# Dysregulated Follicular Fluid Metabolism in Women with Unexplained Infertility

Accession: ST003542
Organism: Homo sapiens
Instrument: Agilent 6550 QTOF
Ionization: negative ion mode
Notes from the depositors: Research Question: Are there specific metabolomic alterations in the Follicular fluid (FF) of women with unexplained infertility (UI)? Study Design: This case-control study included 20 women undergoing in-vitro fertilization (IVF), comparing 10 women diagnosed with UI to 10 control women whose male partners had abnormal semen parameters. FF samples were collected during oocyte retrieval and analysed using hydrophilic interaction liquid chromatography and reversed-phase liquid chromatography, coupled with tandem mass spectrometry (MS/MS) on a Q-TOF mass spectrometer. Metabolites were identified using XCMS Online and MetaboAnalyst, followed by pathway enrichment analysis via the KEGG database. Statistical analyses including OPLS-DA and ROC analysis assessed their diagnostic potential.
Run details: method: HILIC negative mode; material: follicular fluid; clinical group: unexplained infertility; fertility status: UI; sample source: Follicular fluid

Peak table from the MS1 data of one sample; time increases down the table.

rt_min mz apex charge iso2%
2.49 695.0424 4.0e2 - -
2.49 710.0452 3.8e2 - -
2.49 239.9035 3.7e2 - -
2.49 150.8610 3.5e2 - -
2.49 304.0577 3.3e2 - -
2.49 261.8899 2.9e2 - -
2.54 181.8378 1.1e3 - -
2.54 693.0623 9.3e2 - -
2.54 110.9073 5.9e2 - -
2.54 732.0232 5.4e2 - -
2.54 307.0794 4.7e2 - -
2.54 695.0511 4.2e2 - -
2.54 152.9799 4.1e2 - -
2.55 229.8738 7.3e2 - -
2.55 209.8304 6.6e2 - -
2.55 873.3474 5.4e2 - -
2.55 262.8583 4.8e2 - -
2.55 122.0243 3.8e2 - -
2.57 658.1054 1.1e3 1 -
2.57 791.0304 6.6e2 - -
2.57 170.8906 4.2e2 - -
2.57 786.9881 4.2e2 - -
2.57 156.9538 3.8e2 - -
2.61 181.8967 8.3e2 - -
2.61 496.1120 4.6e2 - -
2.61 264.9895 4.2e2 - -
2.61 151.9182 4.1e2 - -
2.64 317.8290 6.2e2 - -
2.64 145.0567 5.8e2 - -
2.64 375.8993 5.6e2 - -
2.64 659.5833 5.4e2 2 -
2.64 154.0608 5.3e2 - -
2.64 127.0022 2.7e2 - -
2.66 256.8217 9.6e2 - -
2.66 162.0187 6.2e2 - -
2.66 358.1768 5.8e2 - -
2.66 776.1981 5.6e2 - -
2.66 206.8693 4.8e2 - -
2.66 669.0641 3.9e2 - -
2.66 755.0745 3.8e2 - -
2.66 776.0668 3.8e2 - -
2.66 176.0436 3.6e2 - -
2.66 242.9850 3.3e2 - -
2.66 668.0704 3.1e2 - -
2.66 111.0085 3.0e2 - -
2.68 305.5699 1.0e3 - -
2.68 663.0897 8.7e2 - -
2.68 145.0613 7.3e2 - -
2.68 341.0797 5.7e2 - -
2.68 713.0398 5.6e2 - -
2.68 732.0331 4.9e2 - -
2.68 676.0650 4.7e2 - -
2.68 642.1009 4.3e2 - -
2.68 208.9153 4.2e2 - -
2.69 641.6096 7.4e2 - -
2.69 723.0194 7.3e2 - -
2.69 724.0141 6.3e2 1 -
2.69 228.8491 4.1e2 - -
2.74 687.0452 1.0e3 - -
2.74 644.1153 7.6e2 2 -
2.74 655.6073 7.0e2 - -
2.74 472.1316 4.7e2 - -
2.74 262.7821 3.3e2 - -
2.75 209.8333 8.7e2 - -
2.75 187.8734 8.5e2 - -
2.75 168.9485 6.9e2 - -
2.75 215.0310 6.2e2 - -
2.75 695.0435 5.0e2 - -
2.77 171.8304 9.5e2 - -
2.77 152.8826 6.1e2 - -
2.77 733.0905 5.7e2 - -
2.77 120.9374 5.2e2 - -
2.77 165.8399 5.1e2 - -
2.77 299.8239 4.3e2 - -
2.77 119.9133 3.9e2 - -
2.81 747.0615 6.8e2 - -
2.81 202.8022 6.8e2 - -
2.81 185.8772 6.3e2 - -
2.81 637.6024 5.2e2 - -
2.81 950.1949 4.6e2 - -
2.81 689.0465 3.1e2 - -
2.84 447.0609 1.1e3 - -
2.84 637.1164 1.0e3 - -
2.84 648.5880 6.9e2 - -
2.84 140.9176 6.6e2 - -
2.84 754.0823 5.3e2 - -
2.84 929.2130 4.3e2 - -
2.86 675.0588 1.1e3 1 -
2.86 667.0638 8.8e2 - -
2.86 663.5906 4.9e2 - -
2.86 123.0088 4.8e2 - -
2.86 146.9386 4.6e2 - -
2.86 126.8796 4.4e2 - -
2.86 154.9712 4.4e2 - -
2.88 343.9951 7.7e2 - -
2.88 703.0339 6.7e2 - -
2.88 206.8696 4.9e2 - -
2.88 715.0370 3.4e2 - -
2.88 961.1802 3.3e2 - -
2.88 173.1040 2.8e2 - -
2.89 258.8184 1.1e3 - -
2.89 324.0417 8.5e2 - -
2.89 279.8558 5.8e2 - -
2.89 797.0441 5.3e2 - -
2.89 137.0243 4.3e2 - -
2.89 220.9840 3.1e2 - -
2.89 710.0477 2.8e2 - -
2.94 128.8894 7.6e2 - -
2.94 176.8259 5.7e2 - -
2.94 694.0439 5.3e2 - -
2.94 645.1136 5.2e2 - -
2.94 928.2117 4.5e2 - -
2.94 111.0096 4.2e2 - -
2.94 215.0568 4.0e2 - -
2.95 666.0631 9.8e2 - -
2.95 131.0711 6.2e2 - -
2.95 939.2032 5.9e2 2 -
2.95 630.6207 5.3e2 - -
2.95 638.1081 5.2e2 - -
2.95 676.0656 4.9e2 - -
2.95 312.8811 4.5e2 - -
2.95 301.8274 3.8e2 - -
2.97 653.0915 1.1e3 - -
2.97 195.0493 8.6e2 - -
2.97 247.0385 8.5e2 - -
2.97 337.9244 8.4e2 - -
2.97 732.0989 7.7e2 - -
2.97 652.5999 6.9e2 - -
2.97 713.0482 6.0e2 - -
2.97 732.0322 4.7e2 - -
2.97 669.0638 4.3e2 - -
2.97 173.8297 4.2e2 - -
2.97 118.0500 3.4e2 - -
2.97 696.0380 2.6e2 - -
3.01 775.0649 1.1e3 - -
3.01 709.0406 1.0e3 - -
3.01 156.9250 8.8e2 - -
3.01 722.0138 8.3e2 - -
3.01 648.5927 7.0e2 - -
3.01 711.0349 6.2e2 - -
3.01 152.9777 5.7e2 - -
3.01 184.9467 4.9e2 - -
3.01 146.0255 4.7e2 - -
3.01 260.8137 3.9e2 - -
3.01 632.0428 3.9e2 - -
3.01 341.0775 3.6e2 - -
3.01 689.0449 3.5e2 - -
3.04 179.0535 1.1e3 - -
3.04 709.1205 1.1e3 - -
3.04 335.9275 1.1e3 - -
3.04 116.9274 8.3e2 - -
3.04 769.0488 7.0e2 - -
3.04 707.0477 5.9e2 - -
3.04 730.0328 5.1e2 - -
3.04 210.9502 5.1e2 - -
3.04 136.9147 3.7e2 - -
3.06 181.8345 7.3e2 - -
3.06 143.8641 6.1e2 - -
3.06 668.0673 4.3e2 - -
3.06 228.8520 4.2e2 - -
3.06 127.0040 4.0e2 - -
3.06 634.6094 3.6e2 - -
3.08 207.9303 8.5e2 - -
3.08 299.9524 8.1e2 - -
3.08 256.9539 4.2e2 - -
3.08 795.0136 3.8e2 - -
3.08 755.0763 3.8e2 - -
3.09 305.5683 1.1e3 - -
3.09 642.1085 7.4e2 - -
3.09 208.9130 4.8e2 - -
3.09 762.0328 3.4e2 - -
3.14 630.1177 8.1e2 1 -
3.14 655.6010 5.8e2 - -
3.17 747.0680 8.9e2 - -
3.17 191.9841 8.7e2 - -
3.17 713.0302 7.0e2 - -
3.17 207.9503 7.0e2 - -
3.17 154.0120 6.3e2 - -
3.17 649.5938 5.7e2 - -
3.17 928.7140 4.5e2 - -
3.17 328.0577 4.2e2 - -
3.17 151.9191 3.4e2 - -
3.21 183.9127 5.9e2 - -
3.21 439.0933 5.8e2 - -
3.21 206.9726 5.3e2 - -
3.21 263.9127 4.4e2 - -
3.21 228.9897 3.1e2 - -
3.25 658.1044 7.2e2 - -
3.25 652.6032 5.4e2 - -
3.25 145.0599 4.4e2 - -
3.25 261.8931 3.6e2 - -
3.26 593.1343 7.3e2 - -
3.26 150.9823 4.3e2 - -
3.26 216.9898 4.1e2 - -
3.26 110.9070 3.9e2 - -
3.28 307.0782 3.5e2 - -
3.30 753.0102 5.1e2 - -
3.30 476.1098 4.9e2 - -
3.35 255.2322 7.5e2 - -
3.35 279.8568 3.8e2 - -
3.39 469.0439 1.1e3 - -
3.39 463.0292 7.9e2 - -
3.39 261.8133 7.5e2 - -
3.39 315.8331 4.6e2 - -
3.43 258.8194 6.8e2 - -
3.43 239.9019 4.2e2 - -
3.43 713.0315 3.9e2 - -
3.44 181.8346 7.1e2 - -
3.44 103.0396 6.0e2 - -
3.44 165.8405 3.8e2 - -
3.46 199.0715 5.8e2 - -
3.48 587.1331 1.1e3 - -
3.48 239.0642 8.7e2 - -
3.48 180.9732 8.1e2 - -
3.48 301.9475 4.3e2 - -
3.48 203.8349 3.6e2 - -
3.49 769.0525 3.9e2 - -
3.49 218.9869 3.8e2 - -
3.53 168.9484 4.3e2 - -
3.53 246.9994 3.6e2 - -
3.57 149.0440 9.7e2 - -
3.57 731.0194 5.1e2 - -
3.57 185.8785 4.7e2 - -
3.57 301.8250 3.1e2 - -
3.58 222.8412 7.2e2 - -
3.58 195.0505 6.3e2 - -
3.60 202.7991 5.0e2 - -
3.60 210.9488 3.7e2 - -
3.63 258.8157 5.4e2 - -
3.63 204.9895 3.4e2 - -
3.63 338.0501 2.9e2 - -
3.65 245.1126 1.0e3 - -
3.65 217.8480 6.6e2 - -
3.65 616.1380 4.5e2 - -
3.65 158.8916 3.9e2 - -
3.65 145.0619 3.6e2 - -
3.65 653.0856 3.2e2 - -
3.68 256.9561 3.4e2 - -
3.72 258.8189 6.2e2 - -
3.72 183.9128 6.2e2 - -
3.72 176.0430 4.3e2 - -
3.72 249.0384 2.9e2 - -
3.75 261.8122 6.5e2 - -
3.75 165.8382 4.0e2 - -
3.75 148.9486 3.8e2 - -
3.77 262.8542 4.3e2 - -
3.79 185.0560 7.0e2 - -
3.79 666.0572 5.8e2 - -
3.79 170.9872 4.7e2 - -
3.79 616.1430 4.3e2 - -
3.79 282.9826 2.9e2 - -
3.80 303.1311 4.8e2 - -
3.82 709.0423 4.4e2 - -
3.84 179.0549 6.4e2 - -
3.84 203.0651 6.1e2 - -
3.84 253.8233 5.3e2 - -
3.84 111.0081 4.3e2 - -
3.85 259.1308 4.9e2 - -
3.85 206.9716 3.8e2 - -
3.92 247.0913 8.2e2 - -
3.92 186.8723 6.6e2 - -
3.99 220.9843 4.2e2 - -
3.99 267.8454 3.1e2 - -
4.01 220.8428 7.2e2 - -
4.01 127.0042 7.1e2 - -
4.01 255.2318 6.6e2 - -
4.02 222.8432 6.5e2 - -
4.02 666.0651 5.0e2 - -
4.02 300.9911 4.2e2 - -
4.04 130.9656 9.4e2 - -
4.04 180.9728 7.8e2 - -
4.04 148.8636 4.2e2 - -
4.04 229.8733 3.1e2 - -
4.06 135.9013 4.0e2 - -
4.06 123.0075 3.9e2 - -
4.06 137.0239 3.7e2 - -
4.07 283.2655 4.4e2 - -
4.07 242.9899 3.3e2 - -
4.07 702.0309 2.3e2 - -
4.11 149.0446 5.6e2 - -
4.15 111.0088 4.6e2 - -
4.15 176.0433 3.5e2 - -
4.16 116.9272 4.4e2 - -
4.16 171.8955 3.9e2 - -
4.20 169.8991 6.4e2 - -
4.23 210.9499 7.9e2 - -
4.23 354.0451 6.0e2 - -
4.23 228.9918 5.5e2 - -
4.23 181.8973 4.1e2 - -
4.25 230.1117 6.4e2 - -
4.25 176.9974 5.8e2 - -
4.25 251.8638 4.1e2 - -
4.25 152.9540 2.9e2 - -
4.27 178.9932 4.8e2 - -
4.27 348.0289 4.5e2 - -
4.31 114.0235 8.2e2 - -
4.31 119.9142 7.4e2 - -
4.31 247.0278 6.4e2 - -
4.31 238.0803 6.4e2 - -
4.31 419.0475 5.2e2 - -
4.31 322.9992 5.2e2 - -
4.31 238.9975 5.1e2 - -
4.31 402.0836 5.1e2 - -
4.31 300.9927 4.7e2 - -
4.31 709.1225 3.9e2 - -
4.31 154.9916 3.9e2 - -
4.31 338.9896 3.3e2 - -
4.34 291.0574 1.1e3 - -
4.34 208.9825 9.9e2 - -
4.34 258.9994 6.2e2 - -
4.34 374.9984 5.4e2 - -
4.34 244.9623 4.3e2 - -
4.34 364.9969 4.1e2 - -
4.34 190.9077 3.9e2 - -
4.34 206.9874 3.2e2 - -
4.34 155.9508 3.1e2 - -
4.36 198.9228 1.0e3 - -
4.36 240.9697 9.5e2 - -
4.36 217.0042 5.3e2 - -
4.36 297.0853 5.1e2 - -
4.39 436.1565 1.1e3 - -
4.39 119.0335 9.0e2 - -
4.39 237.0000 8.1e2 - -
4.39 161.8420 7.3e2 - -
4.39 162.9484 4.5e2 - -
4.39 324.9911 3.5e2 - -
4.39 147.9852 3.5e2 - -
4.43 121.0293 5.0e2 - -
4.44 130.9911 2.8e2 - -
4.46 204.9924 8.0e2 - -
4.46 200.9194 7.7e2 - -
4.46 172.9762 7.1e2 - -
4.46 127.0035 6.1e2 - -
4.53 111.0090 4.4e2 - -
4.53 270.9832 4.4e2 - -
4.53 282.9822 4.0e2 - -
4.55 202.8018 6.5e2 - -
4.55 656.1082 4.7e2 - -
4.55 272.0897 3.8e2 - -
4.57 120.8988 4.4e2 - -
4.57 119.9149 4.0e2 - -
4.60 137.0240 4.2e2 - -
4.60 233.0716 3.9e2 - -
4.62 171.0399 5.7e2 - -
4.62 188.9982 5.4e2 - -
4.62 182.9880 3.6e2 - -
4.64 207.9311 5.6e2 - -
4.64 170.9867 5.0e2 - -
4.65 305.0694 8.6e2 - -
4.65 113.0244 6.4e2 - -
4.65 141.8680 4.5e2 - -
4.65 242.9875 4.1e2 - -
4.65 129.8671 3.5e2 - -
4.68 143.8654 3.7e2 - -
4.72 163.0022 5.4e2 - -
4.74 166.9237 6.2e2 - -
4.74 181.8376 6.1e2 - -
4.74 180.9717 4.4e2 - -
4.74 264.9931 4.3e2 - -
4.74 207.0132 3.9e2 - -
4.75 156.8960 5.0e2 - -
4.77 123.0085 5.1e2 - -
4.77 177.8443 4.5e2 - -
4.77 146.0251 4.5e2 - -
4.77 137.0252 4.4e2 - -
4.77 260.0871 3.8e2 - -
4.79 161.8471 8.2e2 - -
4.79 146.8658 4.9e2 - -
4.79 253.8270 3.1e2 - -
4.80 162.0190 6.7e2 - -
4.82 116.9951 6.0e2 - -
4.82 176.0429 4.9e2 - -
4.82 192.9909 3.8e2 - -
4.82 371.9088 3.3e2 - -
4.84 305.0666 9.3e2 - -
4.84 113.0224 5.0e2 - -
4.84 178.9545 3.9e2 - -
4.84 116.9284 3.8e2 - -
4.84 165.8366 3.6e2 - -
4.85 156.8948 5.2e2 - -
4.88 162.9984 6.2e2 - -
4.88 177.8421 5.2e2 - -
4.92 165.0394 1.0e3 - -
4.92 227.9029 9.9e2 - -
4.92 229.8958 6.8e2 - -
4.96 215.0722 8.4e2 - -
4.96 283.2636 7.6e2 - -
4.96 171.0206 6.4e2 - -
4.96 220.9852 4.0e2 - -
4.97 145.9298 5.5e2 - -
4.97 183.8335 2.5e2 - -
4.99 161.8441 9.8e2 - -
4.99 263.8553 4.3e2 - -
5.02 114.9901 3.2e2 - -
5.02 270.9815 2.5e2 - -
5.04 264.9920 5.6e2 - -
5.06 227.9058 7.4e2 - -
5.06 154.8988 7.3e2 - -
5.06 181.8370 6.4e2 - -
5.06 163.0033 4.9e2 - -
